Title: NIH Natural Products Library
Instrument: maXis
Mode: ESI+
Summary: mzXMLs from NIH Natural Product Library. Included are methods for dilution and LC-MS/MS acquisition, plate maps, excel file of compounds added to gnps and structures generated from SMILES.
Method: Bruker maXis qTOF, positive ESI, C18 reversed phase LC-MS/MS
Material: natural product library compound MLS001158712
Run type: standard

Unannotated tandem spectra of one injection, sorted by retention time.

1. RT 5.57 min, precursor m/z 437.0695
dominant (over 30%): [135.0784 / 166.1067 / 177.0494 / 185.0150 / 218.0681 / 231.9183 / 256.0219 / 258.8223 / 303.1166 / 327.1524 / 331.0373 / 335.2256 / 391.1444 / 392.3183 / 406.1807]

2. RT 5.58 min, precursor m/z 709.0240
dominant (over 30%): [111.9396 / 135.0420 / 145.0636 / 173.0623 / 174.0616 / 185.0621 / 480.4720]
intermediate (10 to 30%): [107.9600 / 129.0660 / 176.0550 / 221.1443 / 233.0794 / 278.9982 / 307.0876 / 313.7253 / 332.1717 / 342.8811 / 353.2328 / 357.1638 / 393.8730 / 438.1949 / 602.8089]

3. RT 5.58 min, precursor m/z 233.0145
dominant (over 30%): [115.0536 / 143.0493 / 145.0662 / 155.0480 / 185.0612]
intermediate (10 to 30%): [103.0519 / 116.0555 / 117.0675 / 126.0451 / 128.0641 / 132.0793 / 135.0464 / 142.9461 / 143.0746 / 147.0151 / 155.0666 / 157.0616 / 171.0421 / 172.0587 / 173.0643 / 174.0590 / 200.0776]

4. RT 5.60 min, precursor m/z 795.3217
dominant (over 30%): [135.0024 / 202.9989 / 235.0933 / 333.6676 / 341.8056 / 371.1509 / 377.1073 / 406.3089 / 435.6903 / 437.1788 / 437.2146 / 444.0636 / 447.3746 / 483.2547 / 504.1484 / 583.1520 / 598.0148 / 601.0898 / 657.4213 / 667.0551 / 725.4235 / 729.4117]

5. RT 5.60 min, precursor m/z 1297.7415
dominant (over 30%): [343.1316 / 382.1706 / 438.2031 / 558.8041 / 591.0074 / 666.2380 / 677.3131 / 739.8660 / 874.2474 / 942.8153 / 944.0017 / 944.9761 / 945.7142 / 976.2346 / 994.3765 / 999.9763 / 1032.7471 / 1059.3116]
intermediate (10 to 30%): [437.2037 / 572.0217 / 758.7155 / 1016.6795]

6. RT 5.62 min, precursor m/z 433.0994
dominant (over 30%): [169.0856 / 181.0854 / 216.1143]
intermediate (10 to 30%): [138.0669 / 154.0623 / 166.0604 / 173.0966 / 178.0987 / 194.0942 / 195.0650 / 195.1009 / 201.0901 / 209.1176 / 217.1192 / 232.1085 / 247.1334]
minor (up to 10%): [148.0514 / 151.0753 / 165.0542 / 180.0772 / 182.0880 / 217.0853]

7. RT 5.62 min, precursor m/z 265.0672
dominant (over 30%): [107.0890 / 120.0514 / 136.0473 / 137.0660 / 142.0099 / 144.0570 / 153.1018 / 158.0747 / 165.0591 / 166.0618 / 176.0786 / 181.0844 / 185.0599 / 194.0317 / 195.9967 / 201.1049 / 202.0962 / 207.0655 / 207.0970 / 214.0309 / 217.1189 / 255.1053]

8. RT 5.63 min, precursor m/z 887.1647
dominant (over 30%): [455.2028 / 456.2052 / 473.2127]
minor (up to 10%): [457.2089 / 474.2158]

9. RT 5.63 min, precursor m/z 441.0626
dominant (over 30%): [216.0735]
intermediate (10 to 30%): [166.0219 / 167.0544 / 169.0876 / 181.0840 / 194.0844 / 201.0503 / 201.0893 / 213.0827 / 215.0629 / 215.9832 / 217.0809 / 225.0979 / 235.0291 / 236.1345 / 337.1046 / 340.1077 / 374.1244 / 392.2943]
minor (up to 10%): [237.0288]

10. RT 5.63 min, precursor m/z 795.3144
dominant (over 30%): [107.9640 / 121.0961 / 229.9190 / 246.9698 / 247.1325 / 343.1277 / 358.0555 / 361.2297 / 363.0970 / 363.2373 / 364.2773 / 365.0901 / 367.2425 / 384.9223 / 440.3135 / 455.2015 / 456.2047 / 490.1699 / 497.7115 / 593.0557 / 766.2663 / 766.6740]

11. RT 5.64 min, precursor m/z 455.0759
dominant (over 30%): [108.1295 / 154.0632 / 167.0685 / 169.0125 / 169.0842 / 170.0867 / 173.0961 / 180.0436 / 181.0840 / 205.1198 / 209.1154 / 216.1057 / 217.0890 / 221.0320 / 221.1153 / 228.1750 / 249.1393 / 265.1552 / 306.1260 / 325.1250 / 413.1816 / 440.1568]

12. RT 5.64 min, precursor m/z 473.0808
dominant (over 30%): [106.0432 / 147.0849 / 165.0923 / 166.0605 / 178.0410 / 181.0826 / 182.0884 / 187.1138 / 202.0905 / 205.1243 / 205.9787 / 216.1142 / 217.1165 / 222.1189 / 225.0531 / 247.1362 / 254.0986 / 257.0321 / 333.1369 / 430.1141 / 435.1461 / 443.1161]

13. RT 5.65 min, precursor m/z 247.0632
dominant (over 30%): [130.0775 / 143.0849 / 158.0717 / 173.0930 / 189.0929 / 201.0908 / 216.1156]
intermediate (10 to 30%): [105.0676 / 111.9942 / 128.0614 / 145.1022 / 146.0702 / 157.0656 / 161.0979 / 171.0775 / 174.0674 / 174.0963 / 186.0761 / 202.0969 / 217.0884 / 232.0394]
minor (up to 10%): [218.0878]

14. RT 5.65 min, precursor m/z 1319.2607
dominant (over 30%): [455.2034]
intermediate (10 to 30%): [456.2052 / 473.2133]
minor (up to 10%): [247.1322 / 457.2069 / 474.2168]

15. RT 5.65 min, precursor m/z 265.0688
dominant (over 30%): [159.0831 / 166.0618 / 173.0949 / 180.0791 / 181.0851 / 192.0754 / 201.0885 / 216.1143]
intermediate (10 to 30%): [95.0472 / 103.0579 / 121.0676 / 136.0511 / 145.0935 / 148.0521 / 149.0636 / 151.0399 / 154.0594 / 155.0515 / 160.0477 / 161.0630 / 187.8905 / 189.0903]

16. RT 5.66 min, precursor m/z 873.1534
dominant (over 30%): [216.0742 / 441.1879 / 442.1942]
intermediate (10 to 30%): [437.1877 / 455.1979]
minor (up to 10%): [110.9373 / 134.9839 / 171.9385 / 202.0585 / 210.1182 / 213.0861 / 216.0320 / 217.0784 / 247.1243 / 303.1173 / 308.8792 / 438.1723 / 440.4430 / 442.1279 / 443.1888 / 446.0494 / 458.2287]

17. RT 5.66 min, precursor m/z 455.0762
dominant (over 30%): [139.0702 / 155.0343 / 166.0630 / 167.0107 / 168.0721 / 169.0884 / 181.0871 / 198.0893 / 208.0405 / 210.0231 / 211.0454 / 213.0849 / 216.1126 / 217.0832 / 217.1199 / 220.1095 / 224.0482 / 247.1254 / 259.1008 / 381.1248 / 425.1587 / 440.1747]

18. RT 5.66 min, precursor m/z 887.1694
dominant (over 30%): [455.2036]
intermediate (10 to 30%): [456.2060 / 473.2124]
minor (up to 10%): [457.2091 / 474.2158]

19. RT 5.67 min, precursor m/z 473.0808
dominant (over 30%): [169.0851 / 172.0847 / 177.9907 / 193.0833 / 198.1033 / 201.0866 / 202.1048 / 203.0358 / 215.0181 / 216.1120 / 217.0875 / 218.1209 / 220.1124 / 232.1179 / 240.9920 / 259.0432 / 269.2157 / 273.1384 / 278.0448 / 375.8087 / 457.1383 / 471.3411]

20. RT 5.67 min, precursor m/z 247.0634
dominant (over 30%): [129.0675 / 145.1004 / 146.0731 / 157.0633 / 158.0722 / 159.0770 / 171.0802 / 173.0958 / 174.0702 / 174.0988 / 185.0616 / 189.0905 / 201.0921 / 216.1138 / 217.0852]
intermediate (10 to 30%): [127.0548 / 130.0738 / 143.0856 / 172.0900 / 190.0932 / 200.0493 / 202.0921]

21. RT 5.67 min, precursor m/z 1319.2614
dominant (over 30%): [455.2032]
intermediate (10 to 30%): [456.2061 / 473.2132]
minor (up to 10%): [457.2072 / 474.2169]

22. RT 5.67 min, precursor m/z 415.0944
dominant (over 30%): [173.0979 / 181.0852 / 195.1018 / 201.0903 / 216.1135 / 217.0863 / 217.1176 / 232.1078 / 247.1315]
intermediate (10 to 30%): [149.0598 / 164.0815 / 165.0528 / 166.0624 / 180.0757 / 182.0880 / 189.0922 / 202.0981 / 209.1185 / 218.1222 / 233.1171 / 248.1348 / 328.1276]

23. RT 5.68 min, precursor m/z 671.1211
dominant (over 30%): [455.2036 / 456.2052]
intermediate (10 to 30%): [232.1092 / 247.1277 / 457.2114 / 473.2126 / 489.1833 / 507.1897]
minor (up to 10%): [147.0754 / 181.0851 / 195.0941 / 196.0024 / 205.1256 / 241.0476 / 265.1489 / 290.9413 / 334.2423 / 384.2394 / 391.1482 / 452.0595 / 452.2330 / 455.2515]

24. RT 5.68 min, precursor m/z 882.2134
dominant (over 30%): [455.2034]
intermediate (10 to 30%): [247.1319 / 473.2113]
minor (up to 10%): [116.9663 / 165.0515 / 169.0838 / 181.0845 / 185.2320 / 195.0617 / 195.1014 / 197.0883 / 207.1573 / 209.1179 / 216.0623 / 232.1115 / 248.1310 / 265.1417 / 301.8921 / 357.1373 / 433.2214 / 452.1876 / 456.2088]

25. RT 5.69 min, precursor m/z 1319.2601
dominant (over 30%): [455.2036]
intermediate (10 to 30%): [456.2042 / 473.2120 / 474.2143]
minor (up to 10%): [178.1342 / 221.8197 / 264.1519 / 265.1913 / 311.1280 / 414.2590 / 437.3702 / 455.3653 / 457.2088 / 910.8196]

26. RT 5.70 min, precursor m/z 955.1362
dominant (over 30%): [250.7377 / 341.0888 / 437.1875 / 455.1967 / 456.1972 / 538.8450]
intermediate (10 to 30%): [172.0327 / 184.9885 / 198.8774 / 209.0437 / 247.1360 / 300.7419 / 347.9562 / 357.1414 / 359.0961 / 373.0901 / 438.1993 / 523.0559 / 545.1372 / 628.7611 / 653.0711 / 680.7938]

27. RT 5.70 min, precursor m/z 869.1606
dominant (over 30%): [284.9034 / 337.1050 / 357.1339 / 430.1665 / 437.1874 / 438.1936 / 455.1976 / 579.1271 / 602.5649 / 732.1995]
intermediate (10 to 30%): [134.9979 / 172.1241 / 347.2104 / 352.9001 / 369.1639 / 411.1740 / 415.0249 / 433.8398 / 577.0742 / 698.9589 / 713.8333 / 780.1970]

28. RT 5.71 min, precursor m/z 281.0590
dominant (over 30%): [105.0680 / 133.0683 / 146.0226 / 149.0188 / 178.9347 / 196.1140 / 206.0418 / 218.1064 / 234.1180 / 253.0531]
intermediate (10 to 30%): [209.9858]

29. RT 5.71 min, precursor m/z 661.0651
dominant (over 30%): [129.9857 / 244.1259 / 279.0548 / 283.0956 / 293.1216 / 321.1827 / 346.1468 / 348.1195 / 350.1389 / 364.9125 / 394.9008 / 414.5061 / 422.2325 / 456.8585 / 481.2534 / 529.9425 / 541.2548 / 545.3185 / 557.4034 / 559.1481 / 562.1405 / 657.3250]

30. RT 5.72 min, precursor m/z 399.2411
dominant (over 30%): [145.1029 / 175.9812 / 195.0702 / 281.2668 / 296.2918 / 343.0545]
intermediate (10 to 30%): [212.2703 / 228.0491 / 294.9748 / 299.3595 / 302.9722]
